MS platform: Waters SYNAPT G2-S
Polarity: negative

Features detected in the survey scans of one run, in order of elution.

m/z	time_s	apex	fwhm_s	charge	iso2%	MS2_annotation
515.302	433	7.1e3	29	-	-
510.292	433	9.1e2	20	-	-
501.323	437	4.4e4	20	1	-
405.265	437	3.1e4	17	-	-
452.275	437	1.0e4	25	-	-
569.312	437	6.0e3	17	1	-
517.317	437	3.7e3	41	-	-
223.134	437	3.0e3	17	-	-
646.335	437	1.2e3	29	-	-
471.313	441	1.8e4	17	1	-
473.328	441	9.8e3	13	-	-
567.295	441	5.4e3	34	-	-
539.300	441	2.6e3	34	-	-
305.216	441	2.2e3	58	1	-
597.306	441	1.9e3	46	-	-
371.158	441	1.4e3	46	-	-
469.297	441	7.9e2	53	-	-
407.281	446	1.9e5	22	-	-
784.512	446	1.5e3	199	-	-
367.214	446	1.2e3	17	-	-
599.322	449	1.6e5	34	1	5	LPI 18:0, C27H53O12P [M-H]-
381.232	449	7.2e4	29	1	3
267.114	449	2.6e4	12	-	-
449.220	449	2.5e3	29	1	-
735.296	449	1.7e3	41	1	-
718.405	449	1.0e3	34	-	-
527.264	449	9.1e2	25	-	-
739.239	449	8.4e2	37	-	-
667.309	454	6.5e3	41	1	11
351.184	454	4.0e3	20	-	-
283.110	454	3.9e3	24	-	-
772.643	454	1.9e3	145	1	-
529.283	454	1.8e3	16	-	-
341.179	454	1.6e3	20	-	-
798.658	454	9.5e2	157	-	-
363.182	454	9.1e2	90	-	-
709.903	454	8.8e2	66	2	-
631.349	458	1.9e4	17	1	-
471.312	458	9.1e3	20	-	-
699.338	458	3.7e3	42	1	-
455.318	458	2.7e3	53	-	-
251.129	458	1.8e3	17	-	-
185.075	458	1.4e3	58	-	-
261.150	458	1.0e3	24	-	-
774.544	458	9.4e2	136	1	-
787.459	458	8.8e2	141	2	-
831.661	461	9.9e3	141	-	-
629.334	461	6.9e3	29	1	-
451.201	461	3.4e3	24	-	-
339.163	461	1.7e3	25	-	-
780.557	461	1.5e3	111	-	-
713.353	461	1.3e3	41	-	-
634.369	461	1.0e3	46	-	-
643.321	461	9.6e2	70	1	-
701.353	461	9.1e2	49	-	-
315.136	466	1.1e4	13	-	-
353.216	466	2.6e3	32	1	-
753.382	466	1.9e3	24	-	-
833.668	466	1.6e3	111	-	-
623.347	466	1.2e3	87	-	-
708.395	466	9.1e2	29	-	-
685.355	466	8.3e2	78	-	-
515.305	470	8.9e3	20	-	-
769.556	470	3.3e3	169	-	-
365.198	470	1.8e3	41	-	-
321.211	475	5.8e4	22	1	5
832.608	475	3.3e3	202	-	-
683.345	475	2.2e3	41	1	-
389.198	475	1.6e3	22	-	-
780.475	475	1.5e3	104	-	-
771.640	478	3.8e3	136	-	-
785.654	478	3.7e3	37	-	-
795.575	478	2.5e3	29	1	-
494.292	478	2.3e3	17	-	-
524.301	478	2.2e3	66	1	-
311.223	478	1.8e3	29	-	-
367.212	478	1.8e3	29	-	-
331.192	478	1.6e3	25	-	-
355.195	478	1.6e3	24	-	-
295.138	478	1.5e3	25	-	-
806.586	478	1.1e3	58	-	-
425.259	483	7.5e4	20	1	8
435.207	483	2.0e4	16	-	-
437.222	483	6.1e3	41	1	-
351.222	483	3.9e3	25	1	-
377.197	483	2.6e3	24	-	-
493.246	483	2.3e3	24	1	-
379.213	483	2.1e3	42	-	-
353.179	483	2.0e3	16	-	-
309.207	483	1.6e3	20	-	-
437.268	483	1.6e3	103	-	-
749.937	483	1.1e3	136	-	-
715.380	483	1.1e3	24	-	-
511.305	483	8.6e2	20	-	-
832.665	487	5.5e3	116	-	-
845.677	487	4.4e3	140	1	-
315.254	487	4.2e3	17	-	-
809.517	487	3.3e3	185	-	-
471.313	487	2.5e3	20	-	-
788.548	487	8.9e2	119	-	-
662.332	490	1.9e4	12	1	-
638.332	490	8.1e3	24	1	-
697.359	490	5.7e3	25	1	-
283.138	490	4.1e3	21	-	-
263.168	490	2.3e3	21	-	-
797.656	490	1.7e3	111	-	-
821.412	490	1.2e3	46	-	-
572.294	490	1.1e3	53	-	-
715.366	490	8.6e2	37	1	-
469.285	495	4.1e4	21	1	7
450.263	495	1.7e4	17	-	-
617.276	495	6.9e3	29	-	-
522.322	495	4.8e3	24	1	-
508.307	495	1.8e3	29	-	-
687.278	495	9.2e2	46	-	-
438.269	495	7.9e2	66	-	-
500.279	499	1.2e6	12	-	-
564.332	499	5.6e5	17	-	-
303.234	499	8.8e4	12	-	-
524.280	499	8.2e4	17	1	-
279.233	499	3.7e4	12	-	-
327.234	499	1.0e4	17	-	-
632.320	499	9.1e3	12	-	-
656.320	499	6.8e3	24	-	-
317.213	499	1.8e3	29	-	-
390.269	499	1.6e3	17	-	-
765.385	499	1.0e3	29	-	-
295.228	504	2.8e4	13	-	-
526.295	504	1.7e4	17	-	-
473.284	504	5.5e3	22	1	-
664.344	504	3.4e3	22	1	-
813.543	504	2.5e3	21	-	-
363.217	504	2.3e3	22	-	-
838.557	504	1.7e3	29	-	-
789.538	504	1.7e3	25	-	-
275.168	504	9.7e2	21	-	-
626.336	504	8.1e2	46	-	-
568.269	507	1.1e5	17	1	5
544.269	507	1.7e4	21	1	-
566.290	507	5.6e3	21	-	-
309.153	507	2.7e3	46	1	-
269.212	507	2.1e3	50	-	-
152.996	507	1.8e3	17	-	-
343.228	507	1.8e3	34	-	-
786.659	507	1.1e3	104	-	-
518.290	507	1.0e3	83	-	-
614.334	512	3.5e4	17	-	-
835.534	512	2.9e4	170	1	-
513.311	512	2.9e4	21	1	-
810.530	512	2.0e4	182	-	-
544.306	512	1.3e4	24	-	-
808.512	512	8.7e3	189	-	-
293.213	512	8.5e3	16	-	-
800.675	512	3.1e3	141	1	-
492.311	512	2.4e3	38	-	-
571.288	512	2.1e3	41	-	-
457.236	512	1.7e3	34	-	-
725.388	512	1.4e3	38	-	-
847.684	512	7.9e2	136	-	-
498.931	516	7.5e4	17	-	-
542.290	516	6.2e3	21	1	-
690.364	516	4.9e3	12	-	-
335.227	516	2.5e3	24	-	-
520.268	516	2.4e3	17	-	-
722.390	516	1.6e3	21	-	-
780.487	516	1.6e3	104	-	-
481.300	516	1.4e3	38	-	-
320.234	516	1.1e3	41	-	-
540.332	519	1.7e6	16	1	-
480.311	519	8.9e5	16	1	-
265.148	519	3.7e5	12	1	-
452.279	519	1.9e5	16	1	-	LPE 16:0, C21H44NO7P [M-H]-
255.233	519	3.9e4	16	-	-
640.348	519	1.8e4	12	-	-
608.320	519	1.7e4	21	-	-
557.337	519	1.3e4	26	1	-
409.238	519	1.4e3	41	-	-
478.295	524	3.5e5	21	1	-
297.153	524	2.4e5	17	1	4	C16H25O3S-
546.283	524	1.5e4	26	-	-
281.249	524	1.4e4	12	-	-
818.507	524	7.9e3	36	-	-
680.380	524	5.6e3	13	-	-
634.336	524	5.5e3	17	1	-
183.012	524	4.2e3	17	-	-
365.141	524	2.9e3	29	-	-
489.279	524	1.8e3	21	-	-
779.467	524	1.6e3	17	-	-
758.498	524	1.4e3	41	1	-
283.111	524	1.4e3	16	-	-
594.341	524	1.3e3	41	-	-
652.348	524	9.4e2	33	-	-
619.291	528	7.7e5	12	1	5
277.185	528	5.4e5	17	1	3
595.290	528	2.5e4	17	-	-
643.291	528	1.5e4	17	-	-
601.364	528	8.3e3	17	1	-
817.505	528	8.1e3	63	-	-
624.354	528	5.5e3	21	-	-
395.247	528	4.0e3	29	-	-
620.359	528	3.3e3	12	-	-
634.373	528	3.1e3	24	-	-
723.375	528	2.4e3	38	-	-
597.300	528	2.3e3	17	-	-
724.378	528	2.1e3	26	-	-
710.393	528	2.0e3	29	1	-
698.390	528	1.8e3	24	-	-
568.305	528	1.8e3	25	-	-
622.337	528	1.6e3	42	-	-
613.338	528	1.6e3	50	-	-
694.396	528	1.5e3	24	-	-
648.352	528	1.5e3	38	-	-
606.343	528	1.4e3	38	-	-
494.291	528	1.1e3	38	-	-
744.408	528	9.6e2	67	-	-
796.516	528	9.1e2	209	-	-
646.338	528	8.6e2	29	-	-
632.358	533	1.2e4	17	1	-
660.353	533	7.3e3	22	-	-
748.407	533	6.0e3	21	-	-
297.244	533	5.8e3	21	1	-
812.539	533	4.0e3	173	-	-
578.349	533	3.6e3	17	-	-
786.529	533	2.9e3	67	1	-
550.316	533	2.7e3	13	-	-
692.380	533	2.6e3	21	1	-
718.398	533	1.4e3	46	-	-
834.531	536	6.3e4	170	-	-	PS 40:6, C46H78NO10P [M-H]-
299.259	536	7.1e3	21	-	-
650.370	536	6.6e3	21	1	-
706.395	536	4.9e3	17	1	-
720.410	536	4.9e3	21	-	-
645.390	536	4.9e3	21	1	-
618.342	536	2.7e3	13	-	-
762.419	536	2.3e3	21	-	-
674.368	536	2.3e3	21	-	-
778.452	536	9.3e2	67	-	-
289.183	536	8.5e2	34	-	-
642.364	541	1.4e5	16	-	-
806.500	541	3.0e4	166	1	-	PS 38:6, C44H74NO10P [M-H]-
819.519	541	8.7e3	74	-	-
799.671	541	6.1e3	141	-	-
747.499	541	5.6e3	173	1	-
788.436	541	4.8e3	24	-	-
700.385	541	4.1e3	16	1	-
719.467	541	4.0e3	116	1	-
689.416	541	3.2e3	21	-	-
676.384	541	3.1e3	16	1	-
664.384	541	2.1e3	24	-	-
833.612	541	1.5e3	199	-	-
746.424	541	1.2e3	29	1	-
732.413	541	1.1e3	36	-	-
802.454	541	1.0e3	29	-	-
692.414	541	1.0e3	21	-	-
630.340	541	9.8e2	21	1	-
781.482	541	9.7e2	128	-	-
844.460	541	9.5e2	54	-	-
778.416	541	8.3e2	33	-	-
319.231	545	7.3e3	63	-	-
760.443	545	2.7e3	12	-	-
733.442	545	1.7e3	21	-	-
724.404	545	1.7e3	24	-	-
736.406	545	1.1e3	41	-	-
847.536	545	9.6e2	102	-	-
745.484	545	9.1e2	66	-	-
568.363	548	1.2e6	16	1	4
480.311	548	8.2e5	16	1	3
508.342	548	5.0e5	16	1	-
283.264	548	5.1e4	16	1	-
580.236	548	7.5e3	16	-	-
548.298	548	7.0e3	16	-	-
609.559	548	9.9e2	16	-	-
506.327	553	2.9e4	20	-	-
634.374	553	1.7e4	17	-	-
828.478	553	5.9e3	29	1	-
620.358	553	5.5e3	20	1	-
595.291	553	3.7e3	17	-	-
645.305	553	2.9e3	17	-	-
662.366	553	2.8e3	16	-	-
708.410	553	2.6e3	21	-	-
770.460	553	1.6e3	36	1	-
616.363	553	1.5e3	37	-	-
648.389	553	1.2e3	37	-	-
724.502	553	1.2e3	178	-	-
727.403	553	1.1e3	21	-	-
784.443	553	9.8e2	42	-	-
652.385	557	1.0e4	13	-	-
271.228	557	7.0e3	20	-	-
820.520	557	5.7e3	74	1	18
564.333	557	5.2e3	20	-	-
464.315	557	4.9e3	25	-	-
740.410	557	3.7e3	13	1	-
844.500	557	3.2e3	49	1	53
688.385	557	2.9e3	17	1	-
840.471	557	2.8e3	29	1	-
670.398	557	2.8e3	25	-	-
842.483	557	2.5e3	29	1	-
834.479	557	2.3e3	17	-	-
762.457	557	2.2e3	29	-	-
716.416	557	1.7e3	37	-	-
662.404	557	1.6e3	29	-	-
816.467	557	1.3e3	29	-	-
786.456	557	1.0e3	61	-	-
848.494	557	8.0e2	37	-	-
834.614	557	7.9e2	145	-	-
327.233	562	2.9e5	13	-	-
578.348	562	3.0e4	32	-	-
702.401	562	4.2e3	22	1	29
632.358	562	3.8e3	20	-	-
646.375	562	3.4e3	17	-	-
660.389	562	2.1e3	37	-	-
730.430	562	1.5e3	25	-	-
744.447	562	1.2e3	25	-	-
779.488	562	9.3e2	61	-	-
303.234	565	2.5e6	17	1	-
403.159	565	3.3e5	17	-	-
555.274	565	1.8e4	17	1	-
604.362	565	7.2e3	12	-	-
494.326	565	5.6e3	17	-	-
606.379	565	4.2e3	17	1	-
824.475	565	3.8e3	29	1	-
622.375	565	3.7e3	17	-	-
695.467	565	3.0e3	86	1	-
134.895	565	2.8e3	20	-	-
279.164	565	2.7e3	17	-	-
678.437	565	2.6e3	17	-	-
728.416	565	2.4e3	17	1	-
848.536	565	2.1e3	45	1	-
674.406	565	2.0e3	17	-	-
766.432	565	1.4e3	13	-	-
800.474	565	1.4e3	24	-	-
781.519	565	7.8e2	58	-	-
277.185	570	4.3e5	20	1	3
379.159	570	4.2e5	12	-	-
279.234	570	3.2e5	29	-	-
804.520	570	8.4e4	75	1	11	C45H75NO9P-
365.237	570	7.4e4	15	1	7
116.928	570	3.3e4	29	-	-
830.535	570	2.1e4	71	1	14
790.507	570	1.1e4	37	1	12
671.467	570	7.5e3	40	1	12
772.479	570	5.3e3	32	-	-
700.421	570	4.8e3	29	1	-
789.512	570	4.6e3	29	-	-
117.929	570	4.0e3	15	-	-
770.571	570	4.0e3	42	1	-
846.523	570	3.9e3	29	1	-
360.222	570	3.8e3	15	-	-
712.647	570	3.5e3	15	1	-
794.572	570	3.3e3	165	-	-
459.296	570	3.3e3	15	-	-
377.273	570	3.2e3	52	1	-
723.498	570	3.1e3	136	-	-
321.175	570	2.9e3	17	-	-
742.433	570	2.8e3	15	-	-
778.504	570	2.8e3	98	1	-
839.489	570	2.7e3	33	-	-
791.546	570	2.7e3	29	-	-
439.274	570	2.6e3	25	1	-
697.482	570	2.0e3	42	1	-
761.480	570	2.0e3	29	-	-
768.446	570	1.9e3	32	-	-
321.211	570	1.8e3	32	-	-
630.378	570	1.6e3	24	-	-
769.624	570	1.6e3	58	1	-
421.228	570	1.5e3	29	-	-
843.522	570	1.5e3	40	-	-
771.519	570	1.5e3	40	1	-
765.507	570	1.4e3	42	-	-
706.639	570	1.4e3	12	-	-
787.515	570	1.4e3	20	-	-
477.305	570	1.3e3	33	-	-
749.507	570	1.3e3	87	-	-
721.479	570	1.3e3	120	-	-
114.934	570	1.2e3	33	-	-
812.510	570	1.1e3	49	-	-
812.581	570	1.1e3	34	-	-
793.503	570	1.1e3	87	-	-
118.927	570	1.1e3	33	-	-
479.321	570	1.0e3	54	-	-
758.478	570	1.0e3	32	1	-
197.028	570	1.0e3	57	-	-
677.435	570	9.0e2	102	-	-
814.486	570	8.6e2	20	-	-
796.583	570	8.5e2	29	-	-
826.489	574	4.9e3	32	1	-
803.630	574	4.6e3	58	1	-
471.334	574	4.1e3	20	-	-
829.646	574	3.1e3	71	1	-
804.588	574	1.7e3	25	-	-
816.520	574	1.7e3	40	-	-
769.556	574	1.7e3	24	-	-
743.609	574	1.5e3	74	1	-
802.491	574	1.5e3	37	1	-
784.477	574	1.0e3	25	-	-
596.395	577	1.7e4	15	-	-
744.555	577	9.1e3	28	1	11
828.505	577	3.5e3	37	1	-
277.123	577	3.5e3	20	-	-
508.341	577	2.2e3	20	-	-
